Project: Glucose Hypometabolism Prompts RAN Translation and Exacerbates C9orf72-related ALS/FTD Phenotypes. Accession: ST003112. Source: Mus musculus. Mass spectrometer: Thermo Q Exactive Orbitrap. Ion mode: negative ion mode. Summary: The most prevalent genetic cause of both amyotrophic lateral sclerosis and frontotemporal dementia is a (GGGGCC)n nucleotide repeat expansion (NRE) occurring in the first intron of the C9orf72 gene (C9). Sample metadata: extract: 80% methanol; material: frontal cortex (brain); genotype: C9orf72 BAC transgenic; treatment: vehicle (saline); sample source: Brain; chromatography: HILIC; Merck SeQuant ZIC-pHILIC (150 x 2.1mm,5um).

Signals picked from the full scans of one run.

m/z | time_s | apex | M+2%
331.046 | 678 | 1.1e5 | -
139.004 | 678 | 1.1e5 | -
169.087 | 678 | 9.2e4 | -
331.055 | 678 | 5.4e4 | -
129.032 | 678 | 4.8e4 | -
357.134 | 678 | 4.3e4 | -
534.122 | 678 | 3.9e4 | -
124.007 | 679 | 3.1e5 | -
234.991 | 679 | 3.1e5 | -
174.708 | 679 | 2.3e5 | -
146.289 | 679 | 1.8e5 | -
196.028 | 679 | 1.3e5 | -
321.087 | 679 | 1.3e5 | -
143.108 | 679 | 1.2e5 | -
233.155 | 679 | 1.1e5 | -
389.013 | 679 | 4.0e4 | -
87.766 | 679 | 3.8e4 | -
452.980 | 679 | 3.5e4 | -
238.020 | 680 | 1.5e5 | -
300.039 | 680 | 9.4e4 | -
128.039 | 680 | 8.1e4 | -
127.997 | 680 | 7.9e4 | -
128.072 | 680 | 3.7e4 | -
89.763 | 680 | 3.1e4 | -
128.040 | 682 | 1.0e5 | -
679.193 | 682 | 9.7e4 | -
100.040 | 682 | 8.4e4 | -
147.020 | 682 | 6.5e4 | -
128.074 | 682 | 4.6e4 | -
334.071 | 682 | 4.5e4 | -
542.074 | 682 | 3.8e4 | -
475.111 | 682 | 2.7e4 | -
650.214 | 683 | 1.0e5 | -
146.069 | 683 | 7.9e4 | -
234.034 | 683 | 5.7e4 | -
634.153 | 684 | 1.9e5 | -
330.979 | 684 | 1.3e5 | -
663.132 | 684 | 1.1e5 | -
128.030 | 684 | 1.0e5 | -
130.040 | 684 | 1.0e5 | -
265.020 | 684 | 9.8e4 | -
378.104 | 684 | 9.4e4 | -
144.030 | 684 | 8.7e4 | -
257.028 | 684 | 8.6e4 | -
393.048 | 685 | 2.6e5 | -
221.066 | 685 | 7.7e4 | -
127.040 | 685 | 6.9e4 | -
187.098 | 685 | 5.8e4 | -
284.089 | 685 | 5.4e4 | -
131.071 | 685 | 4.3e4 | -
487.100 | 686 | 2.2e5 | -
125.900 | 686 | 1.2e5 | -
173.045 | 686 | 8.8e4 | -
175.002 | 686 | 8.5e4 | -
392.052 | 686 | 7.3e4 | -
143.071 | 686 | 7.3e4 | -
174.708 | 686 | 7.2e4 | -
272.054 | 686 | 6.9e4 | -
153.019 | 686 | 5.4e4 | -
171.102 | 686 | 5.0e4 | -
173.057 | 686 | 4.3e4 | -
175.967 | 686 | 2.7e4 | -
94.981 | 688 | 3.0e5 | -
301.065 | 688 | 2.5e5 | -
330.044 | 688 | 1.8e5 | -
122.025 | 688 | 1.7e5 | -
174.993 | 688 | 9.4e4 | -
127.897 | 688 | 6.3e4 | -
478.131 | 688 | 6.1e4 | -
96.987 | 688 | 5.8e4 | -
304.061 | 688 | 5.8e4 | -
91.029 | 688 | 5.2e4 | -
142.051 | 689 | 2.2e5 | -
356.976 | 689 | 2.0e5 | -
620.138 | 689 | 1.6e5 | -
391.032 | 689 | 1.5e5 | -
503.162 | 689 | 1.4e5 | -
306.047 | 689 | 6.8e4 | -
164.071 | 689 | 5.6e4 | -
141.030 | 689 | 4.9e4 | -
355.979 | 689 | 4.3e4 | -
147.946 | 689 | 3.9e4 | -
362.077 | 690 | 3.4e5 | -
154.012 | 690 | 1.4e5 | -
283.030 | 690 | 1.4e5 | -
563.183 | 690 | 1.3e5 | -
112.004 | 690 | 9.9e4 | -
192.033 | 690 | 9.0e4 | -
316.048 | 690 | 6.8e4 | -
125.047 | 690 | 5.8e4 | -
184.061 | 690 | 5.1e4 | -
157.006 | 690 | 3.0e4 | -
248.023 | 690 | 2.3e4 | -
766.108 | 691 | 3.3e5 | -
636.199 | 691 | 2.1e5 | -
295.003 | 691 | 1.7e5 | -
440.051 | 691 | 8.1e4 | -
132.239 | 691 | 7.9e4 | -
394.099 | 691 | 7.7e4 | -
442.972 | 691 | 7.6e4 | -
428.040 | 691 | 7.5e4 | -
441.051 | 691 | 7.3e4 | -
117.008 | 691 | 6.3e4 | -
120.013 | 691 | 3.1e4 | -
203.056 | 691 | 2.7e4 | -
294.994 | 691 | 2.5e4 | -
788.091 | 691 | 2.3e4 | -
251.052 | 692 | 2.5e5 | -
71.014 | 692 | 2.4e5 | -
372.980 | 692 | 1.2e5 | -
615.154 | 692 | 1.2e5 | -
390.071 | 692 | 1.2e5 | -
303.023 | 692 | 8.3e4 | -
320.079 | 692 | 8.3e4 | -
216.013 | 692 | 8.0e4 | -
220.028 | 692 | 7.5e4 | -
154.062 | 692 | 7.4e4 | -
127.999 | 692 | 7.1e4 | -
429.058 | 692 | 7.0e4 | -
365.996 | 692 | 7.0e4 | -
86.025 | 692 | 6.0e4 | -
414.092 | 692 | 3.3e4 | -
320.987 | 692 | 3.2e4 | -
422.956 | 692 | 3.2e4 | -
171.078 | 692 | 3.1e4 | -
302.099 | 693 | 3.0e5 | -
257.078 | 693 | 2.7e5 | -
346.984 | 693 | 2.3e5 | -
267.072 | 693 | 1.0e5 | -
230.007 | 693 | 9.0e4 | -
152.035 | 693 | 7.9e4 | -
163.025 | 693 | 7.2e4 | -
337.078 | 693 | 5.1e4 | -
442.069 | 693 | 3.3e4 | -
343.117 | 693 | 3.1e4 | -
112.015 | 693 | 2.3e4 | -
299.034 | 695 | 2.9e5 | -
122.025 | 695 | 2.2e5 | -
125.024 | 695 | 1.8e5 | -
265.067 | 695 | 1.5e5 | -
310.963 | 695 | 1.2e5 | -
230.067 | 695 | 1.1e5 | -
378.072 | 695 | 1.0e5 | -
322.000 | 695 | 9.9e4 | -
399.010 | 695 | 7.6e4 | -
122.033 | 695 | 6.5e4 | -
231.135 | 696 | 3.2e5 | -
386.097 | 696 | 3.1e5 | -
132.038 | 696 | 3.0e5 | -
258.038 | 696 | 2.9e5 | -
269.088 | 696 | 1.5e5 | -
312.094 | 696 | 1.1e5 | -
159.030 | 696 | 9.8e4 | -
283.944 | 696 | 9.3e4 | -
356.952 | 696 | 9.0e4 | -
151.040 | 696 | 8.2e4 | -
268.937 | 696 | 7.2e4 | -
377.997 | 696 | 7.1e4 | -
421.024 | 696 | 6.6e4 | -
222.062 | 696 | 6.2e4 | -
275.088 | 696 | 5.2e4 | -
379.069 | 697 | 3.5e5 | -
239.087 | 697 | 3.5e5 | -
342.911 | 697 | 3.0e5 | -
314.994 | 697 | 2.0e5 | -
179.062 | 697 | 2.0e5 | -
189.962 | 697 | 1.9e5 | -
148.033 | 697 | 1.8e5 | -
285.979 | 697 | 1.7e5 | -
369.026 | 697 | 1.7e5 | -
264.934 | 697 | 1.7e5 | -
333.005 | 697 | 1.5e5 | -
192.988 | 697 | 1.4e5 | -
377.012 | 697 | 1.3e5 | -
178.992 | 697 | 1.3e5 | -
426.986 | 697 | 1.0e5 | -
190.959 | 697 | 1.0e5 | -
376.926 | 697 | 9.9e4 | -
229.083 | 697 | 9.9e4 | -
239.178 | 697 | 9.1e4 | -
321.023 | 697 | 8.6e4 | -
193.024 | 697 | 8.4e4 | -
300.955 | 697 | 8.0e4 | -
360.922 | 697 | 8.0e4 | -
159.066 | 697 | 7.7e4 | -
298.038 | 697 | 7.7e4 | -
330.059 | 697 | 6.9e4 | -
247.971 | 697 | 6.2e4 | -
555.154 | 697 | 5.8e4 | -
206.030 | 697 | 5.7e4 | -
229.998 | 697 | 5.3e4 | -
410.982 | 697 | 5.0e4 | -
343.127 | 697 | 2.4e4 | -
395.063 | 698 | 3.2e5 | -
238.977 | 698 | 1.8e5 | -
366.109 | 698 | 1.7e5 | -
259.057 | 698 | 1.5e5 | -
344.968 | 698 | 1.3e5 | -
300.997 | 698 | 1.3e5 | -
385.031 | 698 | 1.1e5 | -
396.083 | 698 | 1.1e5 | -
394.067 | 698 | 9.2e4 | -
179.118 | 698 | 9.1e4 | -
133.014 | 698 | 8.7e4 | -
267.939 | 698 | 8.2e4 | -
136.040 | 698 | 7.9e4 | -
156.066 | 698 | 6.8e4 | -
380.990 | 698 | 6.7e4 | -
548.150 | 698 | 6.7e4 | -
388.976 | 698 | 6.1e4 | -
372.060 | 698 | 4.8e4 | -
261.060 | 698 | 3.7e4 | -
428.055 | 698 | 2.5e4 | -
580.122 | 699 | 1.4e5 | -
285.073 | 699 | 1.4e5 | -
361.007 | 699 | 1.0e5 | -
344.917 | 699 | 7.6e4 | -
326.906 | 699 | 7.1e4 | -
158.046 | 699 | 6.1e4 | -
313.004 | 699 | 5.9e4 | -
173.082 | 699 | 5.8e4 | -
162.041 | 699 | 4.7e4 | -
237.125 | 699 | 4.5e4 | -
139.007 | 699 | 4.4e4 | -
247.049 | 701 | 1.7e5 | -
170.997 | 701 | 1.5e5 | -
463.049 | 701 | 6.3e4 | -
273.986 | 701 | 6.2e4 | -
185.057 | 701 | 6.1e4 | -
166.051 | 701 | 5.6e4 | -
372.971 | 701 | 5.2e4 | -
230.022 | 701 | 5.2e4 | -
401.057 | 701 | 4.7e4 | -
189.040 | 701 | 4.6e4 | -
158.910 | 701 | 3.9e4 | -
119.030 | 701 | 3.9e4 | -
252.004 | 702 | 3.4e5 | -
273.050 | 702 | 1.7e5 | -
295.031 | 702 | 1.3e5 | -
360.016 | 702 | 1.1e5 | -
125.900 | 702 | 1.1e5 | -
239.017 | 702 | 9.8e4 | -
98.967 | 702 | 8.3e4 | -
127.004 | 702 | 8.1e4 | -
305.996 | 702 | 7.9e4 | -
415.006 | 702 | 7.2e4 | -
233.041 | 702 | 4.4e4 | -
108.045 | 702 | 4.2e4 | -
89.002 | 702 | 3.5e4 | -
201.040 | 702 | 3.4e4 | -
217.119 | 702 | 2.8e4 | -
278.034 | 703 | 2.1e5 | -
203.067 | 703 | 1.7e5 | -
287.065 | 703 | 6.5e4 | -
447.096 | 703 | 6.4e4 | -
232.979 | 703 | 5.6e4 | -
217.083 | 703 | 5.2e4 | -
137.003 | 703 | 5.0e4 | -
83.025 | 703 | 4.5e4 | -
125.047 | 703 | 4.4e4 | -
415.123 | 703 | 3.3e4 | -
169.062 | 703 | 2.7e4 | -
144.066 | 704 | 3.4e5 | -
308.099 | 704 | 2.5e5 | -
140.006 | 704 | 2.3e5 | -
380.084 | 704 | 1.4e5 | -
189.053 | 704 | 1.0e5 | -
357.104 | 704 | 6.1e4 | -
157.087 | 704 | 5.9e4 | -
154.087 | 704 | 5.0e4 | -
414.057 | 704 | 4.6e4 | -
128.040 | 704 | 4.5e4 | -
242.052 | 704 | 4.3e4 | -
278.088 | 704 | 3.9e4 | -
126.056 | 704 | 3.8e4 | -
117.075 | 704 | 3.6e4 | -
257.176 | 704 | 3.6e4 | -
87.020 | 704 | 3.4e4 | -
199.170 | 704 | 3.1e4 | -
103.059 | 704 | 2.7e4 | -
134.025 | 704 | 2.7e4 | -
168.067 | 704 | 2.5e4 | -
141.009 | 705 | 1.2e5 | -
448.113 | 705 | 8.2e4 | -
88.988 | 705 | 7.5e4 | -
563.069 | 705 | 6.5e4 | -
340.997 | 705 | 6.5e4 | -
377.120 | 705 | 6.3e4 | -
247.094 | 705 | 4.5e4 | -
103.004 | 705 | 4.3e4 | -
72.993 | 705 | 4.2e4 | -
254.015 | 705 | 4.2e4 | -
179.035 | 705 | 4.0e4 | -
119.039 | 705 | 3.8e4 | -
168.030 | 705 | 3.3e4 | -
125.044 | 705 | 2.9e4 | -
87.045 | 705 | 2.8e4 | -
150.020 | 705 | 2.8e4 | -
142.016 | 707 | 2.7e5 | -
243.062 | 707 | 2.7e5 | -
444.032 | 707 | 1.4e5 | -
422.050 | 707 | 1.2e5 | -
219.978 | 707 | 1.0e5 | -
237.989 | 707 | 9.2e4 | -
247.039 | 707 | 8.4e4 | -
125.900 | 707 | 7.1e4 | -
115.076 | 707 | 6.1e4 | -
704.088 | 707 | 6.1e4 | -
101.061 | 707 | 5.3e4 | -
175.988 | 707 | 4.8e4 | -
116.983 | 707 | 3.9e4 | -
161.052 | 707 | 3.6e4 | -
175.061 | 707 | 3.5e4 | -
99.020 | 707 | 3.3e4 | -
209.009 | 707 | 3.3e4 | -
239.140 | 707 | 3.2e4 | -
112.012 | 707 | 3.1e4 | -
152.072 | 707 | 3.1e4 | -
215.056 | 707 | 2.8e4 | -
407.107 | 707 | 2.4e4 | -
135.051 | 707 | 2.4e4 | -
275.125 | 708 | 2.6e5 | -
217.989 | 708 | 2.0e5 | -
266.088 | 708 | 1.2e5 | -
260.089 | 708 | 1.1e5 | -
468.129 | 708 | 9.7e4 | -
282.076 | 708 | 8.4e4 | -
171.139 | 708 | 5.2e4 | -
558.133 | 708 | 4.5e4 | -
585.051 | 708 | 4.5e4 | -
183.008 | 708 | 3.8e4 | -
294.993 | 708 | 3.6e4 | -
295.966 | 708 | 3.4e4 | -
194.906 | 708 | 3.4e4 | -
215.994 | 708 | 3.0e4 | -
273.073 | 708 | 2.8e4 | -
152.996 | 708 | 2.5e4 | -
258.038 | 709 | 3.3e5 | -
560.080 | 709 | 1.4e5 | -
221.025 | 709 | 1.2e5 | -
99.045 | 709 | 1.1e5 | -
140.057 | 709 | 8.4e4 | -
418.076 | 709 | 8.3e4 | -
353.073 | 709 | 8.0e4 | -
337.078 | 709 | 7.3e4 | -
265.019 | 709 | 6.3e4 | -
139.015 | 709 | 6.0e4 | -
218.031 | 709 | 4.5e4 | -
441.068 | 709 | 4.1e4 | -
137.987 | 709 | 3.8e4 | -
342.997 | 709 | 3.0e4 | -
128.072 | 709 | 2.7e4 | -
298.001 | 709 | 2.6e4 | -
171.020 | 709 | 2.6e4 | -
169.051 | 709 | 2.2e4 | -
360.070 | 710 | 2.6e5 | -
304.044 | 710 | 2.6e5 | -
362.050 | 710 | 8.2e4 | -
383.046 | 710 | 7.2e4 | -
384.966 | 710 | 5.5e4 | -
390.981 | 710 | 5.1e4 | -
185.082 | 710 | 3.9e4 | -
89.027 | 710 | 3.4e4 | -
503.057 | 710 | 3.3e4 | -
250.145 | 710 | 3.0e4 | -
138.056 | 710 | 2.9e4 | -
120.012 | 710 | 2.9e4 | -
205.071 | 710 | 2.7e4 | -
172.025 | 710 | 2.5e4 | -
138.031 | 710 | 2.4e4 | -
312.026 | 712 | 2.9e5 | -
248.984 | 712 | 2.9e5 | -
347.038 | 712 | 2.4e5 | -
200.056 | 712 | 2.0e5 | -
381.044 | 712 | 2.0e5 | -
306.989 | 712 | 1.7e5 | -
333.059 | 712 | 1.6e5 | -
326.961 | 712 | 1.3e5 | -
478.090 | 712 | 1.2e5 | -
405.044 | 712 | 1.2e5 | -
421.039 | 712 | 1.1e5 | -
361.018 | 712 | 1.1e5 | -
536.095 | 712 | 8.8e4 | -
191.056 | 712 | 8.7e4 | -
445.052 | 712 | 8.0e4 | -
554.114 | 712 | 6.9e4 | -
212.962 | 712 | 6.8e4 | -
392.013 | 712 | 6.6e4 | -
270.968 | 712 | 6.2e4 | -
282.999 | 712 | 5.9e4 | -
147.946 | 712 | 5.3e4 | -
131.091 | 712 | 5.2e4 | -
154.051 | 712 | 4.2e4 | -
169.098 | 712 | 3.8e4 | -
109.029 | 712 | 2.8e4 | -
381.031 | 712 | 2.6e4 | -
281.045 | 713 | 2.7e5 | -
211.001 | 713 | 2.5e5 | -
99.006 | 713 | 2.5e5 | -
233.078 | 713 | 9.4e4 | -
